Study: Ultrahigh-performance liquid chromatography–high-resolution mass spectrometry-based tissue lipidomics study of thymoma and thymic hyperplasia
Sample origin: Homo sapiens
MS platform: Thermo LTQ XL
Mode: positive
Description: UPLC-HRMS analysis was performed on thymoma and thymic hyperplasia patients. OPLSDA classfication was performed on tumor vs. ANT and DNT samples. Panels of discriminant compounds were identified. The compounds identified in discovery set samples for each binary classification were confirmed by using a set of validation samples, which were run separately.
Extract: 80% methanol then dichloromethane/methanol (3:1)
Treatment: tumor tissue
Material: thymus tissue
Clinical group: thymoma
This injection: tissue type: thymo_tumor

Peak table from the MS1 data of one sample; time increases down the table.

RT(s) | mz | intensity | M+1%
697 | 196.876 | 1.9e4 | -
698 | 788.535 | 7.3e4 | 51
698 | 763.639 | 2.4e4 | -
698 | 788.754 | 2.2e4 | 39
699 | 789.684 | 4.1e4 | -
699 | 730.562 | 1.9e4 | -
699 | 788.823 | 1.9e4 | -
699 | 788.403 | 1.7e4 | -
699 | 766.572 | 1.7e4 | 49
699 | 198.760 | 1.6e4 | -
700 | 847.599 | 1.3e4 | -
700 | 788.516 | 4.1e4 | 47
700 | 788.718 | 3.8e4 | 44
701 | 788.667 | 6.5e4 | -
701 | 567.552 | 5.9e4 | 20
701 | 762.561 | 3.0e4 | 43
701 | 788.344 | 2.2e4 | -
701 | 762.655 | 1.7e4 | -
702 | 788.446 | 2.3e4 | -
702 | 788.798 | 2.3e4 | -
702 | 762.544 | 1.8e4 | 58
702 | 789.409 | 1.4e4 | -
703 | 762.637 | 5.3e4 | -
704 | 788.568 | 1.0e5 | 52
704 | 762.626 | 6.5e4 | 51
704 | 762.569 | 6.3e4 | 49
704 | 814.658 | 2.1e4 | 42
704 | 814.592 | 2.0e4 | -
704 | 788.336 | 1.4e4 | 147
704 | 793.623 | 1.4e4 | -
705 | 865.646 | 8.0e4 | -
705 | 196.870 | 3.3e4 | -
705 | 905.584 | 1.6e4 | -
705 | 788.249 | 1.5e4 | -
705 | 788.987 | 1.4e4 | 148
706 | 789.579 | 8.3e4 | 48
706 | 820.580 | 5.3e4 | 53
706 | 788.489 | 3.6e4 | 57
706 | 797.602 | 2.8e4 | -
706 | 273.493 | 2.0e4 | -
706 | 823.635 | 1.8e4 | -
706 | 788.396 | 1.8e4 | 73
706 | 788.968 | 1.5e4 | -
707 | 788.663 | 1.2e5 | 49
707 | 788.759 | 3.7e4 | -
707 | 198.757 | 2.0e4 | -
708 | 788.350 | 1.8e4 | 56
708 | 788.908 | 1.8e4 | 72
708 | 788.283 | 1.7e4 | -
708 | 788.926 | 1.6e4 | -
708 | 789.807 | 1.4e4 | -
708 | 789.792 | 1.4e4 | -
709 | 788.544 | 9.4e4 | 42
709 | 788.706 | 5.6e4 | 47
709 | 788.499 | 4.3e4 | -
709 | 788.452 | 2.6e4 | 106
709 | 790.744 | 1.8e4 | -
709 | 798.604 | 1.5e4 | -
709 | 788.868 | 2.2e4 | -
709 | 788.915 | 1.7e4 | 72
709 | 788.899 | 1.6e4 | 81
709 | 792.640 | 1.4e4 | -
710 | 789.653 | 1.0e5 | -
710 | 822.632 | 3.9e4 | -
710 | 789.517 | 3.1e4 | -
710 | 788.295 | 2.4e4 | 109
710 | 197.407 | 2.1e4 | -
710 | 788.873 | 2.1e4 | -
710 | 788.310 | 2.1e4 | -
710 | 788.378 | 2.0e4 | 85
710 | 789.463 | 1.8e4 | 51
710 | 788.890 | 1.8e4 | -
710 | 175.250 | 1.7e4 | -
710 | 791.195 | 1.7e4 | 39
710 | 788.324 | 1.7e4 | 77
711 | 686.569 | 5.1e4 | -
711 | 197.156 | 4.6e4 | -
711 | 866.649 | 2.5e4 | -
711 | 197.281 | 2.3e4 | -
711 | 788.356 | 1.9e4 | 98
711 | 823.599 | 1.8e4 | 36
711 | 788.947 | 1.6e4 | 78
711 | 789.007 | 1.6e4 | -
711 | 655.547 | 1.3e4 | -
712 | 196.871 | 2.9e4 | -
712 | 814.607 | 2.4e4 | -
712 | 826.567 | 1.5e4 | 58
712 | 789.015 | 1.4e4 | -
713 | 789.588 | 1.5e5 | 26
713 | 788.514 | 6.0e4 | -
713 | 788.731 | 5.3e4 | 45
713 | 762.625 | 2.4e4 | -
713 | 789.767 | 2.2e4 | -
713 | 811.693 | 2.0e4 | 43
713 | 811.637 | 1.9e4 | -
713 | 796.608 | 1.8e4 | -
713 | 198.753 | 1.7e4 | -
713 | 918.682 | 1.5e4 | -
713 | 789.057 | 1.5e4 | 77
713 | 787.616 | 1.5e4 | 55
714 | 789.719 | 3.0e4 | 33
714 | 788.424 | 2.7e4 | 167
714 | 789.502 | 2.1e4 | 38
714 | 175.138 | 1.5e4 | -
714 | 789.032 | 1.4e4 | 88
715 | 788.843 | 2.0e4 | 42
716 | 788.749 | 3.9e4 | 59
716 | 788.477 | 3.5e4 | -
716 | 797.604 | 2.9e4 | -
716 | 788.388 | 2.4e4 | 41
716 | 788.831 | 2.3e4 | 36
716 | 789.496 | 2.2e4 | -
716 | 788.859 | 2.2e4 | 57
716 | 788.368 | 1.9e4 | 64
716 | 788.957 | 1.7e4 | 58
716 | 789.072 | 1.6e4 | 49
717 | 788.717 | 5.8e4 | -
717 | 904.580 | 2.6e4 | -
717 | 772.575 | 1.9e4 | -
718 | 810.594 | 1.0e5 | -
718 | 788.689 | 9.2e4 | 46
718 | 788.551 | 9.1e4 | 50
718 | 788.674 | 8.6e4 | 45
718 | 198.759 | 2.0e4 | -
718 | 789.816 | 1.4e4 | -
718 | 687.572 | 3.1e4 | -
718 | 734.604 | 2.8e4 | -
718 | 592.564 | 2.5e4 | -
718 | 283.741 | 2.4e4 | -
718 | 789.734 | 1.9e4 | -
719 | 638.560 | 5.4e4 | 15
719 | 196.867 | 3.0e4 | -
719 | 198.761 | 1.6e4 | -
719 | 618.579 | 1.4e4 | -
720 | 811.598 | 3.6e4 | 24
721 | 788.519 | 2.9e4 | -
721 | 196.864 | 2.2e4 | -
721 | 788.481 | 2.0e4 | -
722 | 786.601 | 3.4e4 | -
722 | 788.773 | 2.5e4 | 49
723 | 798.633 | 1.5e5 | 51
723 | 891.662 | 1.6e4 | 45
723 | 650.569 | 1.6e4 | -
724 | 814.599 | 2.0e4 | -
725 | 196.869 | 1.9e4 | -
729 | 890.658 | 3.0e4 | -
729 | 567.580 | 1.6e4 | -
729 | 788.509 | 1.4e4 | -
731 | 665.589 | 7.4e4 | 17
731 | 644.559 | 3.5e4 | 42
731 | 670.574 | 2.3e4 | 37
733 | 824.648 | 4.1e4 | 47
733 | 644.595 | 2.7e4 | -
733 | 788.568 | 1.7e4 | -
733 | 676.585 | 1.6e4 | 39
733 | 850.664 | 1.4e4 | 58
733 | 648.553 | 1.4e4 | 43
737 | 672.590 | 1.9e4 | 64
737 | 698.605 | 1.6e4 | -
738 | 593.595 | 4.5e4 | 33
740 | 142.026 | 1.4e4 | -
741 | 841.648 | 1.4e5 | 17
743 | 837.680 | 1.7e4 | 47
749 | 115.122 | 4.2e4 | -
749 | 611.617 | 1.5e4 | -
751 | 113.107 | 6.3e4 | -
752 | 121.122 | 1.2e5 | -
752 | 478.496 | 1.7e4 | 28
753 | 720.551 | 2.1e4 | 35
754 | 618.543 | 1.4e4 | 45
757 | 610.622 | 1.5e4 | 30
759 | 874.664 | 1.5e4 | 57
760 | 121.122 | 1.2e5 | -
761 | 746.603 | 2.2e4 | 43
761 | 768.549 | 2.2e4 | -
761 | 746.534 | 2.0e4 | 67
762 | 746.592 | 3.3e4 | 44
762 | 746.541 | 2.9e4 | 46
763 | 776.613 | 2.6e4 | 48
766 | 121.122 | 1.2e5 | -
766 | 614.557 | 1.4e4 | 40
769 | 663.648 | 1.6e4 | -
769 | 605.522 | 1.4e4 | -
770 | 146.165 | 3.3e4 | -
772 | 240.268 | 1.3e5 | -
773 | 521.539 | 7.2e4 | 29
775 | 241.272 | 1.7e4 | -
776 | 502.291 | 1.4e4 | 37
777 | 624.554 | 2.5e4 | 39
778 | 825.653 | 3.3e4 | 25
781 | 812.613 | 4.4e4 | 46
781 | 652.585 | 2.0e4 | -
782 | 688.586 | 1.5e5 | 34
782 | 121.122 | 1.2e5 | -
782 | 824.650 | 7.9e4 | -
782 | 900.680 | 1.6e4 | 51
783 | 547.554 | 2.3e4 | 28
783 | 652.548 | 1.6e4 | 33
783 | 684.647 | 1.5e4 | 39
784 | 716.617 | 1.5e5 | 36
784 | 266.284 | 5.4e4 | 12
784 | 680.580 | 3.7e4 | 37
788 | 531.531 | 4.0e4 | 16
788 | 549.569 | 1.5e4 | -
789 | 866.661 | 9.8e4 | 44
789 | 113.107 | 6.8e4 | -
789 | 848.649 | 2.1e4 | 57
791 | 706.595 | 1.5e4 | -
792 | 799.667 | 1.5e5 | 36
794 | 798.599 | 1.0e5 | 35
794 | 746.601 | 1.8e4 | -
797 | 814.684 | 1.6e4 | -
799 | 646.575 | 1.4e5 | 33
799 | 772.617 | 2.4e4 | 41
800 | 831.693 | 1.0e5 | 41
800 | 621.562 | 1.4e4 | 21
802 | 118.086 | 9.2e4 | -
802 | 519.522 | 1.8e4 | -
803 | 674.607 | 1.4e5 | 31
803 | 528.512 | 7.7e4 | -
803 | 145.169 | 7.6e4 | -
803 | 620.559 | 4.6e4 | -
803 | 813.681 | 3.6e4 | -
803 | 139.122 | 2.1e4 | -
804 | 802.631 | 1.5e5 | 37
804 | 786.250 | 2.7e4 | 64
807 | 121.122 | 1.2e5 | -
807 | 648.590 | 5.2e4 | 37
807 | 529.515 | 2.2e4 | -
807 | 324.216 | 1.8e4 | -
808 | 773.650 | 3.7e4 | -
811 | 633.628 | 1.0e5 | 30
811 | 436.341 | 5.7e4 | -
812 | 121.122 | 1.0e5 | -
812 | 113.107 | 7.1e4 | -
812 | 115.122 | 5.1e4 | -
812 | 111.091 | 4.9e4 | 5
812 | 117.138 | 2.5e4 | -
812 | 100.111 | 2.1e4 | -
812 | 104.106 | 1.8e4 | -
814 | 250.955 | 3.0e4 | -
814 | 125.107 | 2.0e4 | -
815 | 116.143 | 3.5e4 | -
815 | 130.158 | 1.6e4 | -
816 | 754.572 | 2.2e4 | -
818 | 121.122 | 1.2e5 | -
818 | 274.274 | 3.3e4 | -
818 | 659.643 | 2.6e4 | -
819 | 174.160 | 8.6e4 | -
819 | 530.345 | 1.6e4 | -
824 | 799.667 | 1.1e5 | -
825 | 614.570 | 7.3e4 | 29
825 | 554.527 | 2.6e4 | -
828 | 650.570 | 1.5e4 | 36
828 | 819.590 | 1.5e4 | 23
830 | 829.676 | 6.2e4 | 45
831 | 818.587 | 3.2e4 | -
831 | 196.870 | 1.4e4 | -
832 | 1186.015 | 1.5e4 | 91
833 | 782.603 | 1.1e5 | 41
833 | 667.524 | 6.5e4 | 37
833 | 1181.059 | 4.9e4 | 73
833 | 683.498 | 2.5e4 | 46
833 | 612.530 | 2.2e4 | 41
833 | 812.613 | 1.7e4 | 66
833 | 714.600 | 1.6e4 | 50
833 | 718.621 | 1.4e4 | 26
834 | 824.650 | 1.5e5 | 38
834 | 801.653 | 3.4e4 | 27
834 | 665.490 | 2.5e4 | -
834 | 196.868 | 1.4e4 | -
835 | 762.598 | 4.4e4 | 45
835 | 776.640 | 2.2e4 | -
836 | 717.619 | 5.9e4 | -
836 | 577.512 | 1.7e4 | 44
836 | 848.612 | 1.5e4 | 64
837 | 617.509 | 1.1e5 | 30
837 | 824.614 | 8.2e4 | 51
837 | 800.651 | 7.0e4 | -
837 | 636.591 | 1.8e4 | 37
838 | 822.597 | 5.1e4 | 48
838 | 633.484 | 3.5e4 | 39
838 | 903.699 | 1.4e4 | 21
840 | 806.604 | 1.1e5 | 50
840 | 844.602 | 1.4e4 | -
841 | 384.346 | 6.4e4 | -
841 | 330.336 | 2.8e4 | -
841 | 902.696 | 1.7e4 | -
841 | 988.725 | 1.6e4 | 49
842 | 624.627 | 7.3e4 | 34
842 | 358.367 | 2.9e4 | 18
842 | 628.549 | 2.4e4 | 34
842 | 756.587 | 2.2e4 | 36
842 | 800.604 | 2.0e4 | -
842 | 892.675 | 1.5e4 | -
844 | 552.570 | 6.7e4 | 34
844 | 430.406 | 1.5e4 | -
845 | 799.602 | 8.8e4 | -
846 | 760.583 | 3.7e4 | -
846 | 709.513 | 1.5e4 | -
846 | 324.216 | 1.4e4 | -
847 | 429.404 | 9.2e4 | -
847 | 826.664 | 5.8e4 | 41
847 | 656.580 | 3.3e4 | 37
847 | 810.598 | 3.3e4 | 39
847 | 544.455 | 1.4e4 | -
848 | 436.341 | 6.5e4 | -
848 | 623.643 | 5.7e4 | 30
849 | 692.617 | 8.6e4 | 34
849 | 516.424 | 1.6e4 | -
850 | 832.617 | 2.4e4 | 47
850 | 694.595 | 2.0e4 | 50
851 | 646.574 | 2.2e4 | 39
852 | 643.525 | 1.0e5 | 27
852 | 691.506 | 2.2e4 | 32
852 | 518.527 | 1.8e4 | 28
852 | 672.589 | 1.4e4 | 47
853 | 659.499 | 4.4e4 | 38
853 | 506.527 | 3.2e4 | 28
853 | 641.578 | 2.9e4 | -
853 | 603.524 | 1.5e4 | 34
853 | 630.617 | 1.5e4 | 44
854 | 1170.104 | 1.5e4 | 96
855 | 813.642 | 9.4e4 | -
855 | 813.739 | 7.3e4 | 53
855 | 814.797 | 1.6e4 | -
855 | 813.910 | 1.4e4 | 49
856 | 813.750 | 4.5e4 | 78
856 | 813.581 | 3.3e4 | 51
856 | 813.541 | 2.0e4 | 96
856 | 813.509 | 1.9e4 | 75
856 | 814.597 | 1.6e4 | -
856 | 813.436 | 1.5e4 | 76
856 | 814.713 | 6.1e4 | 30
856 | 883.643 | 5.5e4 | 54
856 | 814.608 | 2.3e4 | -
856 | 814.778 | 2.2e4 | -
856 | 203.549 | 1.5e4 | -
856 | 814.834 | 1.4e4 | -
856 | 670.574 | 1.4e4 | 54
857 | 835.661 | 9.1e4 | 43
857 | 814.730 | 6.3e4 | 26
857 | 203.424 | 3.0e4 | 18
857 | 814.748 | 2.9e4 | 30
857 | 558.558 | 2.4e4 | -
857 | 851.635 | 1.9e4 | 51
857 | 814.807 | 1.6e4 | -
857 | 813.340 | 1.4e4 | 88
858 | 892.676 | 1.4e5 | 44
858 | 972.730 | 7.8e4 | 54
858 | 825.658 | 2.4e4 | 101
858 | 203.674 | 1.3e4 | -
859 | 814.652 | 7.3e4 | -
859 | 813.599 | 4.4e4 | -
859 | 269.303 | 3.3e4 | -
859 | 786.599 | 2.9e4 | -
859 | 813.815 | 2.2e4 | 57
859 | 198.758 | 1.5e4 | -
860 | 549.570 | 1.2e5 | 27
860 | 852.680 | 5.2e4 | 61
860 | 813.587 | 2.8e4 | -
860 | 848.612 | 2.8e4 | 52
861 | 495.523 | 4.9e4 | 26
861 | 918.690 | 3.5e4 | 58
861 | 824.611 | 3.5e4 | -
861 | 758.567 | 1.7e4 | -
862 | 583.611 | 4.2e4 | 37
862 | 196.865 | 2.1e4 | -
862 | 761.585 | 1.7e4 | -
863 | 594.580 | 1.4e5 | 34
863 | 716.616 | 5.0e4 | 41
863 | 946.715 | 4.8e4 | 61
863 | 866.659 | 4.3e4 | 58
863 | 826.674 | 2.2e4 | 75
863 | 809.648 | 1.6e4 | 49
863 | 639.637 | 1.6e4 | 46
864 | 787.700 | 5.1e4 | 53
864 | 787.598 | 2.0e4 | 42
864 | 621.626 | 1.5e4 | -
865 | 628.599 | 2.3e4 | 54
865 | 283.741 | 2.0e4 | -
865 | 800.658 | 1.9e4 | 28
865 | 857.627 | 1.9e4 | 59
866 | 678.600 | 3.8e4 | 36
866 | 981.999 | 1.8e4 | 71
866 | 652.621 | 1.6e4 | 40
866 | 1151.062 | 1.6e4 | 81
867 | 669.540 | 5.3e4 | 38
867 | 685.513 | 3.3e4 | 30
867 | 878.695 | 2.7e4 | 61
867 | 717.521 | 1.4e4 | -
868 | 1168.090 | 4.1e4 | 92
868 | 665.651 | 3.1e4 | 52
868 | 564.569 | 2.6e4 | 38
868 | 912.704 | 2.1e4 | 67
868 | 198.755 | 1.5e4 | -
868 | 940.734 | 1.5e4 | 79
868 | 868.676 | 8.3e4 | 53
868 | 924.740 | 7.3e4 | 61
868 | 896.709 | 5.7e4 | 63
